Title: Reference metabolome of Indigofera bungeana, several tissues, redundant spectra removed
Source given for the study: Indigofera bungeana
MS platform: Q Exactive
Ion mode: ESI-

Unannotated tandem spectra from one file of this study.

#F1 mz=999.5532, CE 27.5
71.0125 11
89.0232 9
101.0232 8
111.0804 9
113.0234 5
125.0234 4
169.1226 5
197.1176 47
211.1334 8
291.1967 20
309.2070 100
310.2107 6
397.1347 21
415.1458 14

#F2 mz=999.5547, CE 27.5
71.0125 12
89.0232 10
101.0232 10
111.0806 10
113.0235 4
125.0236 4
169.1225 4
197.1175 41
211.1334 8
291.1968 23
309.2070 100
310.2108 7
397.1347 23
415.1454 12

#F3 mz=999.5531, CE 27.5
71.0125 6
89.0231 5
101.0232 5
195.1383 11
221.1542 8
223.1334 5
291.1966 23
309.2070 100
310.2101 5
397.1348 12
415.1455 12
707.3488 4

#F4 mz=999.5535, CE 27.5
71.0126 42
89.0232 34
101.0233 30
111.0805 16
113.0234 16
197.1178 27
209.1182 16
289.1810 45
291.1967 100
293.2124 91
307.1916 41
309.2071 49
397.1350 49
415.1457 27

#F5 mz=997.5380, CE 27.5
71.0125 34
89.0232 25
101.0232 26
197.1177 48
209.1177 14
245.1907 14
289.1811 59
291.1969 30
293.2123 48
305.1760 16
307.1917 56
309.2071 100
397.1353 55
415.1461 23

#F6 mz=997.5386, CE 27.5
71.0125 19
89.0233 15
101.0233 13
109.0648 10
111.0803 9
113.0234 8
125.0237 8
197.1176 39
289.1810 100
291.1970 23
307.1917 7
309.2070 83
397.1351 46
415.1461 17

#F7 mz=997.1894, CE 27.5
151.0028 10
163.0028 3
178.9977 5
227.0344 3
243.0297 12
255.0297 32
271.0248 70
272.0292 5
300.0275 95
301.0347 35
505.0989 100
506.1012 9

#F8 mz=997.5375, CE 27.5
71.0126 23
89.0232 18
101.0233 15
111.0804 12
197.1177 56
209.1177 15
211.1333 10
245.1907 11
289.1810 41
291.1967 22
307.1914 54
309.2071 100
397.1351 37
415.1455 21

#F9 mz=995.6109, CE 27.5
78.9577 24
140.0108 6
196.0374 10
279.2328 100
280.2360 6
476.2781 89
477.2820 7

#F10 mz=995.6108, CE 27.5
78.9578 8
279.2328 100
280.2362 6
476.2782 46
477.2811 4

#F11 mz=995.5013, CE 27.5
83.0126 21
125.0234 100
137.0235 83
146.0364 28
164.0107 21
165.0185 52
167.0340 24
271.1339 40
313.1449 21
419.1869 20
827.4574 19
933.4957 20
977.4911 97
995.5021 60

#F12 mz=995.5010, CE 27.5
109.0283 21
121.0285 22
125.0234 58
137.0235 100
149.0235 27
150.0312 32
165.0184 90
175.0392 23
211.1335 58
259.0607 25
277.2177 43
287.0562 68
288.0641 24
995.5019 30

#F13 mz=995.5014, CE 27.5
125.0234 96
137.0235 86
146.0364 35
165.0185 49
167.0341 29
179.0341 19
271.1342 35
277.2170 23
313.1444 23
827.4580 20
933.5021 22
977.4908 100
978.4895 24
995.5023 63

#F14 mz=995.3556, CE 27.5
148.0520 100
149.0555 3
163.0756 88

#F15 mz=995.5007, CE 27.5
83.0126 23
125.0234 100
137.0235 84
146.0363 28
164.0108 19
165.0186 49
167.0342 31
271.1340 39
313.1449 21
827.4581 22
933.4972 21
977.4909 90
978.4915 23
995.5023 64

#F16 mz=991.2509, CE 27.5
224.0472 5
239.0349 10
254.0583 5
255.0296 7
267.0298 14
268.0375 42
282.0532 17
283.0610 100
284.0325 10
284.0645 6
297.0765 21
445.1137 78
446.1170 6
887.2952 5

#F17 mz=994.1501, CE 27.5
107.0127 14
121.0286 8
151.0028 47
163.0028 8
178.9979 30
255.0304 9
271.0252 13
300.0276 29
301.0353 100
313.0355 17
322.0356 12
340.0461 72
477.0677 56
516.0787 47

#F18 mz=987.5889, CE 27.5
71.0126 19
89.0232 17
101.0232 17
113.0234 7
125.0233 13
171.1018 25
211.1335 14
235.0825 9
277.2172 51
293.2128 14
309.2073 8
311.2227 100
397.1354 82
415.1464 28

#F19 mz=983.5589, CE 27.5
71.0126 20
85.0283 6
89.0232 17
101.0232 15
111.0804 9
113.0233 8
125.0235 6
195.1384 14
223.1338 6
275.2021 7
291.1967 84
293.2123 100
397.1352 28
415.1455 15

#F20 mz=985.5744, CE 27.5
71.0126 4
139.1119 5
171.1019 29
185.1176 5
201.1131 5
211.1333 9
293.2123 8
311.2228 100
312.2264 5

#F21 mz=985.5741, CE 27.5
71.0126 16
85.0283 10
89.0232 12
96.9590 12
101.0232 10
171.1018 15
211.1334 10
229.1440 7
277.2175 24
295.2278 17
309.2076 20
327.2177 100
397.1351 32
415.1459 18

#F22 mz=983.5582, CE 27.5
71.0125 18
89.0232 13
101.0232 11
111.0805 7
113.0233 8
125.0235 6
195.1385 9
197.1176 22
211.1333 6
291.1967 25
293.2122 100
309.2072 95
397.1351 30
415.1457 20

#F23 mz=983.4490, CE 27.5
71.0125 23
73.0282 6
75.0073 5
85.0282 17
87.0077 8
89.0234 3
95.0125 5
97.0283 5
99.0076 17
101.0234 8
113.0233 13
131.0339 4
143.0340 4
983.4495 100

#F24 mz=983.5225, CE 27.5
71.0125 22
72.9919 3
73.0282 6
75.0076 9
85.0283 22
87.0076 9
89.0233 8
95.0125 5
99.0076 13
101.0231 10
113.0233 14
131.0340 5
143.0336 4
983.5222 100

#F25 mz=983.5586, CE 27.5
71.0126 16
89.0232 13
101.0233 12
111.0804 8
113.0233 7
195.1383 8
197.1177 35
223.1340 6
291.1967 22
293.2123 100
294.2152 8
309.2071 76
397.1348 31
415.1455 20

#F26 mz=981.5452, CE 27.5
71.0126 24
89.0232 18
101.0233 16
125.0232 9
195.1382 9
197.1177 17
209.1175 10
289.1810 41
291.1966 38
293.2124 100
307.1919 37
309.2072 36
397.1351 37
415.1454 22

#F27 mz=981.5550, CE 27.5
83.0126 5
107.0127 16
125.0234 7
151.0028 82
151.0390 93
169.0132 4
302.0421 3
303.0508 100
304.0546 6

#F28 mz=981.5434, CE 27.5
71.0126 17
89.0232 13
101.0233 12
113.0233 7
195.1383 8
209.1177 11
223.1332 6
245.1908 10
289.1809 45
293.2122 100
294.2155 7
307.1915 43
397.1349 29
415.1458 15

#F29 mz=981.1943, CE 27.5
133.0286 3
151.0029 4
256.0374 3
284.0328 52
285.0404 81
286.0442 4
489.1040 100
490.1075 7

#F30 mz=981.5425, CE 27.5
71.0125 15
89.0232 12
101.0232 11
109.0648 9
113.0233 6
195.1385 9
223.1333 6
289.1810 87
290.1850 6
293.2122 100
294.2158 7
307.1915 5
397.1352 35
415.1459 14

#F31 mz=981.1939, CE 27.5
227.0345 21
229.0499 9
255.0297 49
256.0356 4
257.0453 5
284.0327 72
285.0403 92
286.0442 5
489.1038 100
490.1069 9

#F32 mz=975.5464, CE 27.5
78.9578 29
140.0109 6
196.0371 10
279.2328 100
280.2364 6
476.2782 79
477.2827 6
975.5521 3

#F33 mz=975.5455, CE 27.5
78.9578 9
214.0480 3
279.2328 100
280.2360 5
476.2783 40
975.5466 4

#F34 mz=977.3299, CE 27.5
83.0126 36
121.0284 5
122.0362 7
123.0442 3
137.0598 7
147.0443 4
165.0914 4
209.0813 18
221.0814 4
342.1107 6
357.1343 100
358.1372 7
561.1976 6

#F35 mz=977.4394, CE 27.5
83.0127 22
125.0234 100
137.0236 80
146.0364 34
164.0104 23
165.0185 57
167.0343 34
209.1177 48
271.1341 40
313.1447 21
419.1861 21
927.4036 83
945.4134 58
977.4384 25

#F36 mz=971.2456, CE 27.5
148.0520 21
163.0755 19
239.0348 4
268.0375 19
296.0324 63
297.0360 4
311.0559 100
312.0595 7
321.0405 4

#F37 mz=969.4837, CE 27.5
71.0125 10
89.0231 16
101.0235 10
116.9274 11
125.0234 27
209.1179 65
227.1289 16
293.2121 100
309.2068 13
397.1360 52
415.1451 20
607.2620 12
691.3565 11
969.4753 29

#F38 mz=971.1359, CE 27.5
107.0128 8
109.0284 7
111.0078 6
121.0284 7
139.0027 15
151.0028 26
166.9977 10
178.9978 15
271.0249 9
299.0200 11
301.0353 65
317.0300 100
477.0674 41
493.0624 59

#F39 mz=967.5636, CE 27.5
71.0126 23
87.0076 6
89.0232 17
101.0232 16
111.0804 10
113.0235 10
125.0234 7
197.1176 45
211.1336 7
277.2172 54
291.1968 21
309.2070 100
397.1350 44
415.1453 17

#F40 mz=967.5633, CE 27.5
71.0125 20
89.0232 16
97.0282 10
101.0232 14
113.0232 8
125.0233 6
171.1016 6
197.1179 6
277.2171 53
291.1966 31
309.2069 100
310.2105 6
397.1347 42
415.1454 14

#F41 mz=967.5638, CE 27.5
71.0125 24
87.0075 6
89.0232 21
101.0233 21
113.0233 11
119.0339 7
125.0235 10
165.1275 8
235.0820 12
247.2064 5
277.2172 61
291.1967 32
397.1349 100
415.1460 32

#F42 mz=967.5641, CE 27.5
69.8806 3
71.0126 8
89.0232 7
101.0230 5
113.0234 4
195.1382 9
223.1336 6
255.2323 3
275.2007 5
293.2123 100
294.2147 5
397.1355 15
415.1452 11

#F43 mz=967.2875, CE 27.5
107.0126 6
123.0077 8
125.0234 29
148.0523 5
151.0028 5
163.0753 5
169.0134 39
225.0558 5
226.0630 4
241.0868 18
313.0565 13
555.1505 100
556.1534 10

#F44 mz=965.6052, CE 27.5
71.0126 22
78.9175 7
89.0232 21
101.0233 19
113.0235 9
125.0234 10
185.1179 10
235.0817 11
255.2328 53
293.2124 82
311.1688 27
397.1350 100
415.1458 29
653.3773 8

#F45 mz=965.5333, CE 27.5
165.1278 21
183.1384 92
184.1417 4
209.1178 7
227.1285 100
228.1319 4

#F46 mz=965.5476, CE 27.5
121.0286 6
125.0236 3
137.0961 3
171.1019 15
185.1178 4
209.0450 3
209.1178 100
210.1212 5
227.1284 8
253.0929 5
291.1964 4
309.2070 23

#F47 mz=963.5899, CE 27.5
71.0125 19
85.0282 10
89.0232 15
101.0233 13
113.0234 8
171.1018 23
211.1335 10
229.1442 8
235.0817 6
255.2328 36
309.2069 7
327.2176 100
397.1352 54
415.1455 15

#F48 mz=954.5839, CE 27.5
78.9578 57
96.9684 7
152.9949 100
171.0056 4
433.2359 35

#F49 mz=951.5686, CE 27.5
71.0125 17
89.0232 14
101.0232 11
113.0233 7
119.0337 5
125.0231 6
195.1384 8
223.1335 5
275.2018 6
277.2172 42
293.2122 100
294.2159 7
397.1353 30
415.1455 13

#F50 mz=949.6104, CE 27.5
71.0125 16
89.0231 14
101.0234 13
113.0233 7
119.0344 5
125.0236 9
195.1384 14
209.1174 4
255.2328 38
277.2173 16
295.2279 100
296.2311 7
397.1349 62
415.1458 21

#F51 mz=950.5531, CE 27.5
78.9578 57
96.9684 7
152.9949 100
171.0056 4
431.2200 29

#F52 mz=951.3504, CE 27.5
81.0332 4
87.0075 13
125.0234 6
125.0597 4
165.0912 21
166.0262 5
181.0498 9
209.0813 100
210.0844 4
331.0817 4
371.1345 10
417.1558 3
491.1923 5
579.2076 17

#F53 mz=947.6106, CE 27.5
78.9578 18
140.0108 5
196.0374 9
255.2327 100
256.2360 6
452.2781 83
453.2816 6

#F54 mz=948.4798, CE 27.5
71.0125 34
87.0077 11
89.0231 31
101.0233 25
125.0232 19
209.1181 14
235.0818 15
255.2330 65
256.2369 20
293.2122 42
294.2151 20
397.1347 100
398.1378 29
415.1470 31

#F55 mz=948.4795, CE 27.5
96.9590 31
101.0229 29
121.0284 24
125.0234 41
169.0128 29
209.1174 100
210.1219 40
277.2182 32
283.2619 25
397.1369 28
452.8537 21
541.4716 22
581.3540 29
673.8314 21

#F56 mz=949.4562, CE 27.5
71.0125 39
96.9588 64
101.0233 28
125.0235 44
169.0135 24
197.1172 32
209.1177 32
211.1337 38
223.1337 83
291.1965 23
309.2066 100
397.1342 70
415.1461 22
949.4554 72

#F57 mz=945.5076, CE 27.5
71.0124 12
83.0492 7
89.0233 9
101.0234 8
113.0231 6
121.0285 11
125.0232 6
209.0444 7
209.1178 100
210.1215 5
227.1285 16
277.2170 68
379.1236 8
397.1350 28

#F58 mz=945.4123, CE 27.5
83.0126 19
125.0234 100
137.0234 90
146.0364 29
159.0445 16
164.0107 19
165.0186 57
167.0343 29
209.1181 33
271.1338 36
313.1445 21
419.1867 15
927.4022 62
945.4131 46

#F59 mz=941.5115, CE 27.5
71.0125 19
89.0231 16
101.0232 13
113.0233 8
125.0234 6
195.1384 8
205.1229 9
223.1334 100
277.2170 61
379.1251 9
397.1351 50
415.1457 10
603.2668 9
621.2827 7

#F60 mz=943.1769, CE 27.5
151.0028 9
165.9904 7
178.9979 8
255.0297 8
271.0248 31
287.0200 15
299.0196 13
300.0275 25
301.0353 21
316.0224 42
317.0298 21
463.0884 38
479.0829 100
480.0857 7
